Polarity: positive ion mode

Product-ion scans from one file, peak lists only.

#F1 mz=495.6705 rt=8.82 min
154.0175:24 162.0673:14 190.0622:72 191.0332:19 193.0860:74 206.0574:19 221.0808:999 222.0844:63 233.0597:70 251.0700:85 337.1067:228 346.1120:20 356.0802:183 357.0832:17 374.0907:122 453.1328:283 454.1358:42 471.1434:90

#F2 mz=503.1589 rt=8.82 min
221.0809:815 222.0841:105 318.1342:999 319.1369:190 320.1395:23 340.1156:262 341.1190:49

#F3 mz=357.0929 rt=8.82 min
221.0809:815 222.0841:105 318.1342:999 319.1369:190 320.1395:23 340.1156:262 341.1190:49

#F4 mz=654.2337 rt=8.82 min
172.0274:15 190.0626:53 193.0861:48 206.0569:18 221.0810:963 222.0845:65 233.0593:20 251.0701:80 337.0599:28 337.1069:999 337.1546:25 346.1120:97 356.0809:78 374.0915:185 453.1333:288 454.1361:42 471.1433:264 472.1472:28

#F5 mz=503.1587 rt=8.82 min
190.0622:61 191.0339:10 193.0857:51 206.0574:19 221.0807:999 222.0842:24 249.0322:23 267.0424:28 345.0927:20 372.0531:15 390.0639:12 468.1077:36 469.1051:120 487.1153:38

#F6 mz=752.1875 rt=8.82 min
221.0809:745 222.0842:96 318.1341:999 319.1370:189 320.1395:22 340.1156:260 341.1190:47 504.6569:12 657.2419:52 658.2452:19

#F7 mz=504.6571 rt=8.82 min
221.0809:745 222.0842:96 318.1341:999 319.1370:189 320.1395:22 340.1156:260 341.1190:47 504.6569:12

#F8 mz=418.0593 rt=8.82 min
162.0674:38 178.0624:32 181.0858:43 189.0549:29 190.0624:211 191.0341:42 191.0707:42 193.0861:181 206.0573:81 221.0811:999 221.1066:15 332.0211:14 334.0392:30 344.0216:30 358.0363:15 359.0465:34 362.0333:44 377.0572:75

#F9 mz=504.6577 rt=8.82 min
162.0679:12 190.0627:70 191.0341:13 193.0864:60 206.0579:25 221.0812:999 222.0848:92 317.1264:20 360.0380:13 374.0541:41 376.0700:17 392.0647:16 471.1064:130 472.1085:19

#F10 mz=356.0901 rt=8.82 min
62.0420:193 173.5369:999 175.0386:363 237.7040:230 299.4209:296 345.6474:173

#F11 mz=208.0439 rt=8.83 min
205.0499:136 206.0463:106 208.0439:999

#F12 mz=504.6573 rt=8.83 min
162.0677:11 178.0626:10 190.0626:73 191.0341:14 191.0685:11 193.0863:58 206.0579:27 221.0811:999 222.0846:115 223.0866:12 317.1264:22 360.0378:17 374.0540:46 376.0694:19 471.1065:135 472.1087:19

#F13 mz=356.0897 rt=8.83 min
121.4561:237 125.4467:268 129.3497:299 173.5242:999 173.5423:595 175.0392:674 197.3414:260 294.8816:254 309.9031:495

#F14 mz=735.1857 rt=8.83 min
181.0864:10 190.0628:48 191.0706:21 193.0864:37 206.0581:16 221.0813:999 331.0508:31 344.0222:14 349.0611:12 359.0459:98 374.0695:39 377.0565:104 392.0802:20 418.0596:49

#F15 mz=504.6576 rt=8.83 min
162.0677:11 178.0628:10 190.0626:73 191.0342:14 191.0686:10 193.0862:60 206.0578:26 221.0811:999 222.0846:93 317.1266:22 360.0378:19 374.0539:52 376.0695:20 471.1064:132 472.1087:19

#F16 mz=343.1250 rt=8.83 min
52.7735:128 91.7002:147 127.8625:155 131.3258:134 173.5329:999 343.1237:156

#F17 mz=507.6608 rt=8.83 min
221.0812:837 222.0844:111 318.1346:999 319.1373:185 320.1399:23 340.1161:236 341.1195:43 504.6575:11

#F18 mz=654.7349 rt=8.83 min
221.0808:729 222.0840:95 318.1340:999 319.1367:186 320.1393:23 340.1154:213 341.1188:38 504.6566:11

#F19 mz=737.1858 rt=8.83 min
221.0808:729 222.0840:95 318.1340:999 319.1367:186 320.1393:23 340.1154:213 341.1188:38 504.6566:11 657.2416:57 658.2448:22

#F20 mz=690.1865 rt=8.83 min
151.0746:27 177.0552:18 190.0622:33 193.0858:22 221.0808:999 222.0846:25 249.0321:61 267.0426:77 358.0374:11 372.0531:22 375.0406:18 390.0639:23 469.1062:109 487.1176:38

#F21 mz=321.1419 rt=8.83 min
221.0808:729 222.0840:95 318.1340:999 319.1367:186

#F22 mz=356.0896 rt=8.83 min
69.9584:608 79.0368:689 103.9377:656 175.0389:999 178.9358:630

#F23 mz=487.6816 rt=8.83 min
162.0672:11 190.0624:65 191.0338:15 191.0692:10 193.0858:62 206.0574:28 221.0808:999 222.0843:59 273.0798:11 329.1183:247 338.1233:77 340.1051:19 358.1136:36 437.1557:174 438.1578:32 455.1656:268 456.1682:51

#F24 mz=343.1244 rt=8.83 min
51.9112:278 173.5379:999 174.6553:256 188.2211:261 267.4292:256

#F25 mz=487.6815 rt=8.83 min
190.0623:67 191.0334:13 193.0859:61 206.0578:30 221.0807:999 222.0841:52 235.0930:12 329.1180:265 338.1232:80 340.1036:18 358.1132:39 437.1557:189 438.1578:36 455.1655:261 456.1674:59

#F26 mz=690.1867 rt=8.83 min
190.0626:25 193.0854:25 206.0572:10 221.0809:999 222.0846:29 249.0322:54 267.0430:68 357.0312:12 372.0540:28 375.0407:20 390.0627:16 469.1070:119 487.1173:36

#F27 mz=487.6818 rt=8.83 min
190.0622:68 191.0332:12 193.0858:60 206.0576:25 221.0807:999 222.0841:54 235.0926:12 329.1180:243 338.1230:79 340.1054:13 358.1130:36 437.1556:178 438.1577:32 455.1653:256 456.1681:49

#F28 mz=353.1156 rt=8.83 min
221.0810:738 222.0841:96 318.1342:999 319.1370:184 320.1395:23 340.1157:149 341.1191:27

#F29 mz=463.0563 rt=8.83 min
181.0861:20 186.9575:20 190.0623:30 192.0776:19 193.0859:41 194.0934:20 205.0496:77 220.0731:21 221.0809:999 222.0876:27 236.0679:30 272.1280:67 274.1074:291 289.1310:262 302.1024:143 317.1257:386 320.0229:18 335.0466:57

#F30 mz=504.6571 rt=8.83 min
162.0675:10 190.0623:67 191.0338:12 191.0683:13 193.0858:58 206.0574:27 221.0808:999 222.0842:98 317.1257:18 360.0370:12 374.0531:45 376.0686:19 392.0640:15 471.1055:136 472.1085:21

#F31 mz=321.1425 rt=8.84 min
163.0714:70 180.0680:58 190.0621:123 191.0661:252 192.0684:304 193.0397:79 193.0712:310 194.0427:75 194.0898:184 195.0921:223 196.0947:233 207.0613:68 208.0633:140 209.0660:144 221.0815:101 222.0849:351 223.0870:699 224.0896:999

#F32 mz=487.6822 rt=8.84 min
162.0677:10 178.0625:10 190.0625:67 191.0341:13 193.0861:58 206.0575:23 221.0810:999 222.0846:56 235.0925:10 329.1186:175 338.1237:138 358.1137:45 437.1570:62 438.1599:14 455.1661:352 456.1684:83

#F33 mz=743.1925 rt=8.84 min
190.0623:54 193.0855:34 205.0856:21 206.0579:20 221.0809:999 221.1068:11 222.0847:13 317.1283:13 329.0152:27 370.0760:19 398.0721:25 426.0672:100

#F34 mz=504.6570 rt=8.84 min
162.0676:10 178.0626:11 190.0624:75 191.0338:14 193.0859:58 206.0576:27 221.0808:999 222.0843:89 317.1259:22 360.0373:19 374.0533:51 376.0687:20 471.1058:132 472.1081:21

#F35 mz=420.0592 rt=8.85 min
147.0804:97 170.9819:416 171.9897:92 172.9978:143 181.0859:686 184.9616:561 190.0628:178 193.0853:167 206.0582:94 221.0812:999 222.0845:198 223.0866:273 270.0042:117 271.7592:92 303.0044:121 318.0270:336 333.0513:745 361.0456:284

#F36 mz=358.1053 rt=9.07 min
112.3789:151 173.5319:999 180.0106:161 183.6175:159 217.9704:158

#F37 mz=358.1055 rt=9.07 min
58.0657:407 66.4586:410 66.8823:438 84.7846:394 90.1713:460 97.5473:474 149.6879:999 173.5363:798 239.4520:411 276.3654:533

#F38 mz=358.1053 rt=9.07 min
113.9637:22 118.0862:17 137.9874:14 139.9878:26 158.9613:23 162.0762:12 221.0810:878 222.0842:112 318.1342:100 319.1393:16 320.1497:999 321.1527:185 322.1552:23 324.0869:28 340.1158:10 342.1313:410 343.1347:76 358.1053:13

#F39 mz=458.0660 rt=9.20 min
135.0440:98 149.0597:10 187.0754:23 201.0911:33 205.0861:13 221.0810:14 293.1174:65 294.1209:12 318.1339:18 323.1285:999 324.1312:218 325.1340:28 341.1384:231 342.1418:51 381.1312:15

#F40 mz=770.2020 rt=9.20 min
135.0438:350 149.0593:70 191.9868:123 207.9816:189 231.0103:65 247.0051:117 276.0079:626 277.0157:408 279.0313:168 295.0263:322 312.0079:69 322.0284:60 352.0385:999 364.0388:82 366.0544:94 382.0497:212 412.0602:230 414.0754:494

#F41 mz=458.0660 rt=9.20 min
117.0695:109 135.0437:884 136.0515:243 173.0596:328 175.0752:173 179.9867:126 187.0750:254 191.9864:133 192.0782:109 204.0782:239 207.9817:999 221.9610:542 225.9922:476 247.0050:200 277.0162:154 352.0393:405 364.0398:291 382.0510:491

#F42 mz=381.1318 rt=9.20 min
80.2254:134 93.2006:142 97.9833:145 150.0174:183 173.5290:999

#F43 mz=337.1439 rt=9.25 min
337.1438:999

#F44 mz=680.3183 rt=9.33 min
81.0331:465 110.0235:16 122.0595:14 134.0596:14 136.0389:12 150.0546:186 178.0497:999 221.0809:19 300.1233:34 382.1415:20 395.1497:17 410.1374:15 413.1604:29 441.1550:24

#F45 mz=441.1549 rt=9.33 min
181.0860:183 195.0657:178 221.0804:141 336.0965:135 337.1062:224 351.1229:427 354.1454:174 365.1020:164 367.1180:999 379.1216:144 382.1415:552 395.1126:382 410.1351:330 411.1073:309

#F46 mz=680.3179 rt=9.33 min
81.0334:469 110.0237:16 136.0392:12 150.0548:202 178.0498:999 221.0807:17 300.1230:32 382.1405:22 395.1485:18 410.1353:15 413.1589:34 441.1534:31

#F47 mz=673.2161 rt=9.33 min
160.0558:854 383.3275:999 385.2351:952 518.6226:937 639.7154:919

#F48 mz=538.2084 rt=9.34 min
81.0332:999 109.8845:95 150.0548:365 178.0500:450 221.0782:143 232.0972:111 300.1241:815 351.1219:170 365.1432:176 366.1484:387 367.1194:159 380.1303:126 382.1419:259 395.1564:126 409.1350:121 410.1371:244 413.1605:156 430.7769:109

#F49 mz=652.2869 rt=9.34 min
81.0332:517 110.0235:18 134.0600:11 136.0390:11 150.0547:216 178.0498:999 221.0811:14 300.1236:39 381.1346:10 382.1419:29 395.1501:22 410.1371:18 413.1604:31 441.1554:30

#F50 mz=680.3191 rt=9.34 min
81.0335:474 110.0239:13 150.0551:202 178.0502:999 221.0810:14 300.1238:31 382.1417:22 395.1498:22 410.1363:17 413.1596:28 441.1542:26

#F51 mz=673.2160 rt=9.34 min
69.0445:989 70.8921:575 175.0314:595 178.0504:984 184.9680:560 215.0733:587 290.0449:646 599.5239:647 673.2192:999

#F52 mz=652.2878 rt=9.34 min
81.0332:525 110.0236:12 122.0597:10 136.0388:10 150.0548:204 178.0499:999 221.0809:10 300.1237:37 381.1335:10 382.1422:30 395.1499:22 410.1380:13 413.1605:27 441.1553:27

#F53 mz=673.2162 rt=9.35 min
139.9878:33 158.9613:34 161.0597:39 178.0500:260 221.0811:48 318.1339:66 538.2074:458 539.2107:144 605.2499:42 635.2602:999 636.2635:369 637.2662:87 652.2869:802 653.2899:307 654.2928:69 657.2421:384 658.2453:139 673.2162:63

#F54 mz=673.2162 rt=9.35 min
274.7345:360 317.1878:379 322.1158:326 340.1208:367 356.0928:396 624.4489:368 673.2181:999

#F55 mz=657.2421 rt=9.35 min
139.9878:33 158.9613:34 161.0597:39 178.0500:260 221.0811:48 258.1123:31 318.1339:66 538.2074:458 539.2107:144 540.2134:30 605.2499:42 635.2602:999 636.2635:369 637.2662:87 652.2869:802 653.2899:307 654.2928:69 657.2421:384

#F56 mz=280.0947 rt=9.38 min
137.9423:151 202.0500:193 219.0579:360 220.0600:677 280.0965:999

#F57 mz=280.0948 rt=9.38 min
120.0417:114 121.1257:125 164.9294:107 219.0571:327 220.0597:506 280.0962:999

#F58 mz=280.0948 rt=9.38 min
56.9392:210 77.9201:229 79.0313:247 219.0563:366 220.0606:999 280.0974:915

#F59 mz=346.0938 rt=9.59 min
92.0291:48 98.0594:77 147.0437:44 147.0796:106 171.9898:133 190.0622:303 191.0628:53 193.0861:213 206.0564:67 220.0192:61 221.0809:999 222.0851:97 245.0813:147 251.0318:56

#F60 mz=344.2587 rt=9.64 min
113.9637:13 118.0863:15 137.9875:11 139.9879:21 158.9614:17 221.0811:32 285.0761:999 286.0790:171 287.0815:20 318.1339:46 344.2586:34

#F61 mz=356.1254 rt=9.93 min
111.0201:13 113.9636:26 115.9640:15 118.0862:35 135.0440:27 139.9878:37 140.0681:14 141.9832:15 149.0597:17 158.9613:16 162.0760:16 175.1118:16 221.0810:32 318.1342:40 321.1128:999 322.1156:217 323.1183:29 356.1253:49

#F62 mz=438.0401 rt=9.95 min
111.0202:17 113.9637:29 118.0862:39 135.0440:29 139.9879:43 140.0682:19 141.9833:18 149.0598:17 158.9613:18 162.0761:19 175.1118:20 221.0810:33 318.1340:43 321.1127:999 322.1156:216 323.1183:27 356.1252:50 438.0398:26

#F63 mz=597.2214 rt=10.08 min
99.0699:79 159.9151:86 230.1158:83 269.0887:158 280.0950:999 297.0849:758 340.1159:734 363.8860:96 398.0560:88 472.1747:137 597.2221:196

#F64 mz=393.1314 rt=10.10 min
70.0646:718 71.9127:731 130.0837:811 149.0234:991 151.0282:999

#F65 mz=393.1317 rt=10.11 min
72.0805:427 145.1749:340 149.0232:495 217.9842:413 393.1325:999

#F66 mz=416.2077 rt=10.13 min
61.1430:192 61.9300:171 96.1386:151 173.5280:999 289.9318:150 335.3113:147

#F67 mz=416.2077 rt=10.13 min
82.2068:548 88.8957:642 135.1997:554 141.9018:567 173.5243:999

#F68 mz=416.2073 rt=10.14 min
71.1840:188 75.4833:195 82.0174:180 161.5355:202 173.5394:999 311.1752:193

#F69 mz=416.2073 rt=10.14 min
54.2773:69 69.2977:76 81.3461:86 83.9384:84 102.6091:72 115.2429:74 173.5325:999 241.7008:85

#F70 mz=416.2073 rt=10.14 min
173.5327:924 219.4265:207 250.1075:225 307.2815:999

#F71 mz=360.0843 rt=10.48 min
299.0537:28 327.0474:20 344.0524:255 345.0611:36 360.0835:999

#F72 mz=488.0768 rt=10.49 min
131.0488:338 135.0437:490 148.0516:399 149.0231:999 150.0670:117 151.0751:407 161.0594:514 164.0829:456 165.0543:866 176.0826:152 177.0908:758 178.0623:181 189.0907:113 192.0775:168 194.0938:215 203.1069:162 271.0966:133 339.1230:347

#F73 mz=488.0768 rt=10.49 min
85.9671:160 131.0487:336 135.0435:615 148.0517:421 149.0230:879 151.0754:457 161.0600:644 164.0833:457 165.0545:999 176.0824:184 177.0910:702 178.0629:253 192.0769:187 194.0937:263 203.1073:225 219.0664:186 271.0934:168 339.1216:385

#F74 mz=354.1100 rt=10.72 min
78.0463:44 103.0541:18 106.0412:34 131.0490:117 132.0567:19 135.0439:999 136.0517:254 143.0489:20 148.0517:32 149.0595:16 160.0517:45 161.0595:50 162.0674:62 173.0596:217 187.0753:25 192.0415:42 201.0544:14 218.0573:47
